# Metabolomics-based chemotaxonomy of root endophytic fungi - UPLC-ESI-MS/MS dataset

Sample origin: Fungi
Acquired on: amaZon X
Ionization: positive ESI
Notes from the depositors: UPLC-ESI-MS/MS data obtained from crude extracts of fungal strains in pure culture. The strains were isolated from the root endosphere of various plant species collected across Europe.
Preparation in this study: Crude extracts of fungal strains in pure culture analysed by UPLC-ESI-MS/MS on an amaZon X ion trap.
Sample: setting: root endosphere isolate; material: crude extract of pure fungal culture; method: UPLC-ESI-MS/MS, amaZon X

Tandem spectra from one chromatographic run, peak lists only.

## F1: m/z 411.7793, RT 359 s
mz,intensity
143.0493,120
145.0454,93
150.1550,177
207.0447,118
209.0831,147
249.1288,108
267.1368,111
382.2055,132
392.2571,206
394.2873,166
395.2195,999
396.2799,372
397.2736,541
410.2293,361

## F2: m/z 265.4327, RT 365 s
mz,intensity
109.1015,383
137.0807,494
149.0830,61
155.0915,725
159.0976,103
165.0876,149
175.0986,108
177.0856,117
187.0529,75
191.0800,140
193.0607,999
194.0814,59
208.1081,119
232.1783,47

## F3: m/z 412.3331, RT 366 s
mz,intensity
183.1456,161
190.0222,148
199.0998,101
368.2057,93
388.8581,144
392.2165,138
393.0234,141
393.2365,90
394.1826,171
395.2633,999
396.1116,185
396.3266,157
397.2821,286
410.2987,409

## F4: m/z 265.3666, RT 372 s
mz,intensity
109.1210,303
137.0536,633
145.1137,40
155.0372,635
163.0936,63
165.0539,130
175.0419,156
187.0465,85
191.0872,132
193.0289,999
208.0494,102
245.1550,93
246.1428,59
247.1409,47

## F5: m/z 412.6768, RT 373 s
mz,intensity
145.1115,84
171.1430,89
173.1119,180
206.1711,155
207.0888,73
267.1450,475
340.2059,106
382.2701,79
394.2895,138
395.3093,89
396.2821,218
397.2870,999
398.2643,211
410.2557,167

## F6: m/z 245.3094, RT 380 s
mz,intensity
117.1175,68
131.1314,97
133.0872,37
143.1326,50
145.0528,53
157.1026,88
159.1702,51
171.1529,54
185.1478,196
199.1091,999
201.1851,47
209.1093,39
217.1460,93
227.0932,288

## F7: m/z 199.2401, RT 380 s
mz,intensity
116.9773,201
119.1154,356
131.1317,999
143.0834,890
144.1153,529
155.9593,307
157.0085,178
158.9727,423
170.1851,366
171.0219,237
181.1110,42
182.0823,77

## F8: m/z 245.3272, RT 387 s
mz,intensity
117.0919,102
119.0827,85
131.0601,117
145.0927,106
157.0594,113
170.0068,78
171.0841,76
173.1035,72
183.1270,114
185.1347,382
199.1144,999
209.1058,99
217.1050,114
227.1136,407

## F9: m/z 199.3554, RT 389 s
mz,intensity
100.1364,999
125.1149,110
136.0530,99
139.1388,164
157.0014,116
158.9082,538
171.1970,166
175.9628,203
179.9901,145
180.9597,94

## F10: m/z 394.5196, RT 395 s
mz,intensity
173.0612,593
199.1180,331
208.1205,287
209.1550,397
211.0941,316
219.1464,236
225.0538,332
267.1009,410
292.3041,240
364.1482,317
365.2624,288
369.9594,229
378.2981,999
379.3116,985

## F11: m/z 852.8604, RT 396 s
mz,intensity
380.3240,22
398.2786,200
399.2859,67
706.4014,999
707.3901,491
708.3826,122
850.3607,23

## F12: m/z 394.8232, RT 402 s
mz,intensity
145.0482,223
150.0704,196
155.0382,174
159.0321,195
175.1123,316
211.0047,168
232.1736,196
366.2185,198
375.1544,251
376.2238,333
377.2150,231
378.2352,528
380.3745,245
381.2676,999
